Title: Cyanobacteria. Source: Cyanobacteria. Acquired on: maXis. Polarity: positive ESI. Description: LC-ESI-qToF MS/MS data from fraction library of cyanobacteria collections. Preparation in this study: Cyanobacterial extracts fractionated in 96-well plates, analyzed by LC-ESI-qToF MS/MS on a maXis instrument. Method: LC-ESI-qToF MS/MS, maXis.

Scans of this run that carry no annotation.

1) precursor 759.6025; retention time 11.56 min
mass = [100.090,158.969,226.948,263.133,277.171,390.849,392.302,405.199,423.204,488.863,535.320,551.311,638.880,647.443,648.451,756.545,757.034,757.552]
int = [1421,1341,3084,1475,1475,1368,2011,1394,1475,1394,2440,1556,1341,9999,7133,2198,2252,2038]

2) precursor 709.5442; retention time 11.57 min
mass = [158.966,226.947,247.088,362.726,439.198,440.190,495.265,496.266,497.279,551.323,551.601,552.327,607.395,663.450,664.447,665.467,705.513,706.523]
int = [1656,2483,1111,1111,2592,1720,9999,2963,2179,3441,1264,3268,3070,4967,5227,1983,1851,1656]

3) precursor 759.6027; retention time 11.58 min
mass = [100.078,216.928,226.950,226.981,256.302,320.881,517.310,535.317,536.313,551.333,617.196,647.446,648.455,649.462,663.459,664.470,687.431,757.554]
int = [975,753,3427,739,827,842,1389,3871,886,1049,724,9999,3205,1906,1019,1241,1285,871]

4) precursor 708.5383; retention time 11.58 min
mass = [158.965,226.955,439.198,440.206,495.265,496.265,497.272,551.327,552.331,607.394,608.393,663.454,664.458,665.468,704.518,705.518,706.495,706.520]
int = [620,813,2397,721,9999,3672,788,5073,3361,1701,939,7734,2842,1919,2339,1357,897,922]

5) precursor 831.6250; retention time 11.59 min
mass = [219.062,226.949,267.126,284.158,328.141,334.166,375.168,498.891,658.420,702.456,719.461,720.483,722.503,768.530,773.481,828.561,828.653,829.568]
int = [3753,5111,2443,3258,2443,2985,2941,2896,3437,4478,5791,5111,3032,3891,2941,9999,3032,6557]

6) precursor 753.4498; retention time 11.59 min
mass = [120.093,158.962,181.049,226.953,362.930,430.915,647.459,685.435,686.436,687.442,709.381,710.377,711.383,712.377,713.382,749.514,750.513,751.527]
int = [918,1566,903,1777,1084,1189,1566,9999,5722,2922,2966,1250,5107,1310,1280,1009,873,903]

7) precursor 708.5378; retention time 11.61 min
mass = [226.952,327.075,439.202,440.205,495.267,496.270,497.274,551.329,552.332,553.330,607.391,608.395,663.454,664.459,665.456,666.467,704.520,705.512]
int = [428,408,2042,559,9999,2634,408,4782,1676,428,2054,693,6503,3864,970,395,664,534]

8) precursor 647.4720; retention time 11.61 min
mass = [147.046,158.965,193.050,211.060,226.949,231.084,294.940,362.934,379.918,411.227,423.201,461.276,475.308,476.297,535.323,536.330,537.336,587.424]
int = [3568,3523,8150,7579,3523,2114,2378,2511,2776,2202,5110,2951,3655,2159,9999,3347,4404,3965]

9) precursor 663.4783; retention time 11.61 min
mass = [226.951,273.185,362.931,363.170,383.138,384.147,420.311,439.204,440.205,495.265,496.268,497.271,550.372,551.332,607.383,608.393,609.393,661.451]
int = [1019,818,1144,1170,1698,1094,944,5888,2176,9999,2314,1359,918,1761,3659,868,1107,1157]

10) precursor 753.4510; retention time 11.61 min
mass = [59.905,94.063,158.961,226.954,447.914,647.456,685.366,685.435,686.441,687.439,688.454,693.360,709.384,710.375,711.380,712.366,749.503,751.529]
int = [352,410,377,883,397,614,403,9999,3078,1459,442,499,1177,710,1056,377,525,377]

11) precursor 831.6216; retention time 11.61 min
mass = [158.963,181.193,226.951,261.169,277.108,301.719,337.129,362.930,719.456,759.568,760.577,761.565,768.539,770.544,773.503,775.538,828.559,829.565]
int = [3287,2917,9999,3890,2917,3010,3240,3194,3890,3010,3982,3103,4121,2824,3426,4446,8428,7223]

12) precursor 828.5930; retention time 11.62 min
mass = [163.121,226.953,284.991,320.868,430.916,456.905,647.437,656.417,658.428,686.440,702.458,717.441,719.469,720.472,759.574,760.575,768.540,825.546]
int = [3709,9999,3709,2881,3100,2619,2489,2532,7512,4627,2751,2751,4844,3319,7816,4103,6069,2576]

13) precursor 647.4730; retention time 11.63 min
mass = [105.087,111.110,158.983,203.094,211.090,226.980,266.173,363.234,405.247,423.264,461.324,465.327,475.380,479.333,505.432,535.408,536.414,591.475]
int = [814,814,728,814,728,1230,884,762,1213,2876,728,814,728,1057,728,9999,3933,745]

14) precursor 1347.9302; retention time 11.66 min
mass = [226.985,362.977,430.979,431.982,498.968,548.923,566.960,608.515,685.542,685.703,686.428,686.538,687.550,871.323,934.165,1022.998,1178.981,1216.649]
int = [669,573,485,370,784,441,414,396,9999,396,520,4846,828,405,396,441,458,423]

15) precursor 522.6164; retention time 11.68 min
mass = [184.889,226.256,260.316,271.323,275.092,292.296,296.308,320.868,330.844,351.407,385.892,386.972,388.833,389.856,480.496,484.352,519.842,520.543]
int = [5872,4862,3855,4220,3670,3946,3946,5781,3855,3670,3763,4314,3395,3578,4129,3578,4405,9999]

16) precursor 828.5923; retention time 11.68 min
mass = [164.144,165.139,226.952,260.167,270.146,288.162,295.118,334.162,350.153,374.159,590.373,692.535,759.570,760.573,768.563,770.558,771.559,826.552]
int = [4719,3887,5137,5000,4512,4442,5207,8329,4789,5347,4165,4235,9999,7774,4582,8677,4097,5000]

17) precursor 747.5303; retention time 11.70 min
mass = [158.959,205.088,226.950,251.092,252.094,253.104,269.105,463.228,494.567,575.354,635.376,687.474,688.490,709.384,710.379,743.520,744.543,745.544]
int = [2520,3613,3248,9999,3248,2492,2969,2660,2352,3641,3725,3444,2436,5405,2829,2633,6077,3892]

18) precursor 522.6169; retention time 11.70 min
mass = [270.315,278.294,294.161,297.162,314.966,317.919,320.864,384.081,427.319,437.246,457.828,477.353,483.376,490.297,502.545,505.524,519.818,520.548]
int = [4556,3019,2840,3668,2545,2486,4084,2604,2368,3255,2663,2722,2309,2604,2722,2604,5797,9999]

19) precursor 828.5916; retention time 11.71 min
mass = [75.078,169.929,216.119,226.949,319.148,356.139,362.923,388.842,402.248,420.790,430.909,663.487,697.364,759.574,760.577,768.526,816.717,826.631]
int = [1601,2062,1707,7505,1849,2062,2349,1707,1814,1707,2917,1992,2774,9999,7648,1957,2098,1637]

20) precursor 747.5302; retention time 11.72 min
mass = [158.967,177.096,205.086,223.095,233.081,251.092,252.092,269.099,463.225,464.236,575.356,576.358,635.373,687.478,688.497,689.502,709.377,744.540]
int = [1138,1756,4805,2191,2760,9999,1598,3439,1803,1198,4067,1913,2868,3764,1864,1283,2361,3837]

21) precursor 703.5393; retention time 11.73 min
mass = [158.963,226.951,294.929,362.926,430.918,439.204,440.204,461.250,479.261,480.272,495.265,551.326,566.894,591.390,592.395,607.393,663.456,701.411]
int = [4240,9999,1861,3137,4670,1590,1103,974,1533,1175,4554,3752,1819,4010,2062,1433,4469,3667]

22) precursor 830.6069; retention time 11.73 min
mass = [158.965,226.950,242.149,288.164,295.115,296.129,328.142,334.164,352.175,362.920,607.356,719.476,759.575,760.568,761.581,770.560,771.555,828.558]
int = [3759,2350,2718,4196,3490,2685,2283,5134,2786,4196,2886,2819,9999,2786,3122,5336,4028,9267]

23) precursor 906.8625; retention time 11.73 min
mass = [226.951,227.951,236.176,294.932,352.854,362.929,363.933,393.176,430.912,498.899,501.381,566.895,634.881,702.864,770.844,838.844,903.629,904.637]
int = [9999,1157,1085,1388,943,1869,1334,961,1708,2259,908,1299,2384,1228,2135,908,2170,1655]

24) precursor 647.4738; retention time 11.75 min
mass = [94.072,213.077,214.077,226.950,342.882,362.922,365.186,391.276,405.181,477.316,478.315,535.327,536.328,589.436,591.421,607.182,644.485,645.483]
int = [3975,7442,4602,7667,3407,4712,6987,5680,4090,6135,3750,9999,7102,6872,3920,3522,5225,5454]

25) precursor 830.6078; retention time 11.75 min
mass = [216.918,226.952,277.105,295.119,334.166,335.167,336.927,337.132,486.288,498.896,596.522,647.435,719.465,720.474,759.570,760.581,761.575,828.565]
int = [2813,7576,4024,3072,4414,4717,2683,4024,3116,2813,2467,3375,5452,2813,7922,3981,2856,9999]

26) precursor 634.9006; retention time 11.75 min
mass = [45.954,158.963,170.960,226.950,258.118,269.819,294.936,320.860,362.926,363.935,430.913,431.930,498.912,502.570,566.881,601.817,631.440,632.468]
int = [898,4858,715,9999,732,732,2329,699,6786,932,4143,682,1764,765,1315,699,1780,699]

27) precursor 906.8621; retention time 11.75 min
mass = [158.962,226.951,228.956,242.146,293.103,294.941,362.924,430.910,498.901,507.310,566.882,634.880,702.876,703.531,731.480,747.401,770.852,838.843]
int = [1388,9999,680,680,789,1795,1769,1537,1755,653,1007,1483,1673,694,666,721,1020,1061]

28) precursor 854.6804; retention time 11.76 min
mass = [120.866,146.113,226.954,243.936,261.091,279.090,326.884,334.302,410.851,430.917,583.890,592.809,649.476,650.808,702.860,742.519,787.542,825.509]
int = [2420,2473,9999,2957,2904,2796,2904,2473,2957,6987,4517,2581,3547,2526,3763,2688,2581,2473]

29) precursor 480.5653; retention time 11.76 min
mass = [86.099,135.051,207.001,215.122,240.276,256.262,257.259,282.290,344.232,352.198,364.890,402.367,413.254,441.483,460.493,474.794,478.510]
int = [7679,9102,7499,6603,6961,4641,7141,9999,8211,7320,6429,6249,5355,9640,7320,6603,6070]

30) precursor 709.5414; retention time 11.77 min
mass = [158.959,269.276,298.982,434.953,439.207,440.205,458.772,495.263,496.268,505.866,551.328,552.333,553.328,607.384,662.889,663.446,664.458,705.531]
int = [1178,875,875,892,2558,1919,909,9257,3383,892,6161,3232,1869,2861,959,9999,3652,926]

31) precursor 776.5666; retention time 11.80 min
mass = [112.076,158.962,186.136,200.948,226.955,283.040,291.106,294.932,308.325,330.141,392.294,439.140,645.391,663.406,704.496,773.080,773.586,774.495]
int = [3720,5398,4522,3939,6713,3501,3429,7370,4086,4086,3429,3720,5324,9999,3720,3501,3939,3867]

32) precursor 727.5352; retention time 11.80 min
mass = [685.435,686.438,687.438,703.454]
int = [9999,4965,1426,214]

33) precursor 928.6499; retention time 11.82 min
mass = [79.058,226.951,261.129,265.155,299.182,362.925,373.184,381.327,388.854,430.914,498.891,566.893,657.859,806.860,924.596,925.614,925.735,926.651]
int = [2086,9999,2638,2171,2468,2767,3744,2043,2340,6213,3404,2171,2128,2340,2171,2256,2383,3574]

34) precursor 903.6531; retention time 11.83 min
mass = [132.102,158.961,226.951,236.100,298.322,351.142,352.897,359.255,362.926,363.924,430.910,566.888,634.882,702.865,745.541,770.838,771.848,900.844]
int = [871,1463,9999,836,801,854,940,836,1655,906,3659,836,3623,3432,836,2405,1150,1011]

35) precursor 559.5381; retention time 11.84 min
mass = [158.961,226.924,226.951,286.996,296.295,309.127,310.310,352.907,354.893,360.226,362.924,420.880,449.290,492.980,496.259,516.533,556.503,557.453]
int = [5031,3087,9999,2750,4160,4160,2616,4226,2819,2885,3087,4160,5839,2684,2684,3020,3556,3556]

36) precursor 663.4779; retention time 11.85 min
mass = [180.053,207.078,225.076,226.952,320.864,343.237,362.921,377.194,420.839,430.914,437.210,439.189,462.879,495.270,498.900,549.335,550.349,661.465]
int = [843,906,1987,1717,1733,1017,1860,938,1033,986,970,1605,859,2178,1510,1717,1749,9999]

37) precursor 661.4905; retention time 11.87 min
mass = [102.992,158.962,161.059,207.065,225.077,226.083,226.955,377.194,419.199,437.214,438.222,478.332,495.266,549.339,550.342,551.343,602.451,607.394]
int = [1439,2088,2135,2159,3759,1763,2041,2622,2389,4431,2460,1948,3132,9999,4941,1855,1392,2135]

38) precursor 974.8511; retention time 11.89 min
mass = [158.963,226.953,227.952,305.113,362.926,378.276,430.917,432.918,493.405,498.903,566.888,702.867,770.858,771.849,838.837,971.683,971.722,974.840]
int = [1920,9999,1027,1103,2641,1083,1255,1293,1122,2186,1463,2339,1825,1787,2110,1730,2546,1197]

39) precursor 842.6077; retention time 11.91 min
mass = [158.963,205.087,226.950,272.164,300.156,318.166,346.163,347.165,362.926,430.914,498.900,566.888,670.423,702.870,770.863,782.553,783.556,784.566]
int = [1791,1241,9999,1128,1763,1565,3131,1340,1255,2708,1495,1297,1283,1297,1072,2467,1650,1199]

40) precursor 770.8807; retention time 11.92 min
mass = [158.964,161.013,226.952,227.958,362.924,430.912,431.901,452.351,493.382,498.904,566.883,629.016,634.884,663.424,702.871,703.511,734.008,767.698]
int = [2137,700,9999,1037,2049,3798,762,700,825,2563,2262,712,1438,925,675,700,675,775]

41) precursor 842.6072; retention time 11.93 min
mass = [158.965,226.952,294.932,300.157,318.171,346.165,364.168,430.916,566.889,567.895,634.871,670.431,702.865,722.534,730.441,731.449,782.550,783.570]
int = [2121,9999,1517,3051,1550,6508,2382,2169,3394,1468,1828,1810,2644,1648,1517,1828,3442,2334]

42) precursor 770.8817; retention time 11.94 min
mass = [158.964,226.951,227.956,228.956,297.107,301.321,362.926,363.926,430.913,434.855,467.180,498.902,499.911,566.889,634.878,702.847,767.470,767.708]
int = [4004,9999,1100,1594,1006,1233,2619,1442,5371,1081,929,5141,929,3188,2827,1632,929,968]

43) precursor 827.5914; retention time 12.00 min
mass = [107.050,158.965,226.950,255.945,317.214,417.297,477.322,478.317,479.316,535.326,566.878,647.431,648.454,662.474,692.860,759.571,760.574,761.573]
int = [1106,1044,2234,1211,1420,1211,2296,2129,1294,1086,1106,1357,1420,1190,1044,9999,3986,1211]

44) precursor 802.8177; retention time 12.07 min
mass = [90.977,146.120,158.965,185.161,209.129,226.951,226.978,362.927,430.919,431.921,460.913,465.247,498.903,532.859,542.731,566.554,602.459,798.572]
int = [913,1660,2448,954,934,9999,913,1307,3237,1162,996,1224,2262,1556,975,913,996,975]

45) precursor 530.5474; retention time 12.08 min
mass = [158.963,163.850,226.952,251.118,271.852,294.938,362.920,373.305,395.897,430.925,474.289,487.825,497.331,502.724,505.781,527.279,528.541,528.552]
int = [5357,1715,9999,1673,1715,1757,1590,1840,1715,2092,1505,1882,1840,1505,1590,1548,2343,4225]

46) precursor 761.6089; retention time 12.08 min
mass = [219.098,226.949,228.139,320.146,362.922,423.207,430.912,535.321,585.391,586.398,647.447,648.446,649.449,697.521,757.536,758.029,758.544,759.571]
int = [401,552,540,384,430,912,535,1330,715,447,2573,860,407,703,1435,505,1214,9999]

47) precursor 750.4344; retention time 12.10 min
mass = [205.094,226.949,253.093,294.941,521.208,577.406,689.513,709.375,710.381,711.375,712.383,713.382,746.546,746.836,747.497,747.851,748.522,748.855]
int = [879,3098,1110,987,906,839,1204,9999,4668,6845,3235,1461,893,1975,2842,1150,1191,785]

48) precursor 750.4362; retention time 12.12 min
mass = [200.960,226.947,251.088,494.569,685.431,693.343,695.338,696.346,709.375,710.379,711.376,712.379,713.381,747.512,747.560,747.846,748.523,748.857]
int = [456,760,551,456,1071,742,887,627,9999,5834,5727,3379,1058,837,830,646,912,463]

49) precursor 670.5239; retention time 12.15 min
mass = [158.969,174.949,226.951,228.969,352.844,362.935,428.233,430.915,431.160,437.860,446.246,498.901,558.381,559.371,566.890,630.370,635.398,635.694]
int = [1406,1628,7123,1661,2778,4408,2300,4376,1437,1565,1884,2044,9999,3802,2460,1661,1724,1628]

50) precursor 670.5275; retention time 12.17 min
mass = [158.963,226.950,311.293,335.128,362.927,430.912,446.250,447.251,492.731,530.539,558.377,559.378,561.381,566.887,598.803,629.375,630.378,667.408]
int = [3316,4932,824,1563,5221,2216,4311,1477,824,1237,9999,3762,1237,1511,1014,928,1322,996]

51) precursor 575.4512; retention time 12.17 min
mass = [153.121,216.148,216.926,225.075,226.951,270.974,298.302,301.182,333.153,351.172,392.890,463.309,497.461,507.135,518.628,531.531,573.392,573.538]
int = [2469,2279,2659,2595,4810,2722,2469,2722,2595,2659,2532,9999,2912,2342,2469,7725,4242,5759]

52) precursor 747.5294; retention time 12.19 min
mass = [709.381,710.383,711.379,712.380]
int = [9999,3325,2254,242]

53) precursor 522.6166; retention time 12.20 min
mass = [135.004,226.949,252.900,268.299,270.317,282.314,320.861,352.893,388.841,388.868,422.464,438.718,480.535,486.565,490.405,519.319,519.385,520.580]
int = [4401,6240,4242,3599,6641,5200,4160,3200,3919,3360,3681,3360,4242,3200,4721,3280,3759,9999]

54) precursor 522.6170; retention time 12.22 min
mass = [226.957,241.969,259.087,270.315,281.255,320.869,321.858,361.979,385.894,413.180,422.390,484.376,487.280,516.309,519.331,520.584,520.786,520.818]
int = [4797,4599,4297,7096,4198,9999,5198,4896,4896,3999,4400,4896,4698,5099,5698,8895,4698,4499]

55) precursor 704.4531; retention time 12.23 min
mass = [147.119,158.961,161.130,226.949,289.098,305.077,335.138,345.160,346.166,348.073,361.134,362.134,362.922,401.227,430.911,432.911,498.904,551.333]
int = [1691,5663,1191,9999,2794,1132,1353,4440,1236,1485,1500,1162,7044,3603,7747,1250,2912,1279]

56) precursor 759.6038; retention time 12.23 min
mass = [216.923,226.950,235.132,243.945,246.144,247.147,336.216,346.273,373.739,535.319,584.383,644.455,647.452,756.532,757.028,757.167,757.528,758.030]
int = [2014,6664,2270,1904,2930,2270,2160,2125,2270,2343,4321,2014,5273,9999,8022,1977,7361,2784]

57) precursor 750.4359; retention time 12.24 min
mass = [693.345,694.350,709.377,710.380,711.378,712.380,713.379]
int = [308,259,9999,4379,4582,2049,412]

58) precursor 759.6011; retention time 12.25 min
mass = [166.955,173.092,181.109,257.139,320.160,321.143,382.216,472.271,533.282,606.458,645.419,647.444,696.498,749.107,756.530,757.029,757.528,758.031]
int = [1676,1526,1436,1377,2813,1466,1946,1976,1436,2095,1407,4369,1407,1737,9999,5985,5477,2843]

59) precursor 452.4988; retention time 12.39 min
mass = [116.107,158.964,172.178,207.956,216.929,226.957,228.234,228.886,229.248,238.226,261.034,317.934,398.108,406.066,412.977,413.261,414.268,449.377]
int = [3965,4137,3190,4395,2931,3621,9999,3621,6208,3104,3621,3794,3534,3534,3534,6984,3707,3363]

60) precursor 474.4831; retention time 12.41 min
mass = [135.007,158.958,200.955,226.948,330.886,343.133,347.178,362.924,395.232,404.685,404.966,417.468,451.914,466.370,471.330,472.347,472.401,472.482]
int = [5372,4373,9999,5247,6124,4498,5498,7872,5996,6124,4498,5000,4874,4498,8997,4123,4624,8496]

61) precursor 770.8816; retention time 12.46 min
mass = [158.965,226.952,227.952,227.986,294.931,337.201,362.925,430.912,467.528,477.288,498.903,499.906,566.891,634.870,663.402,702.866,713.556,740.464]
int = [2165,9999,898,795,1075,707,1929,2326,707,721,4419,987,3637,1045,1075,1753,781,751]
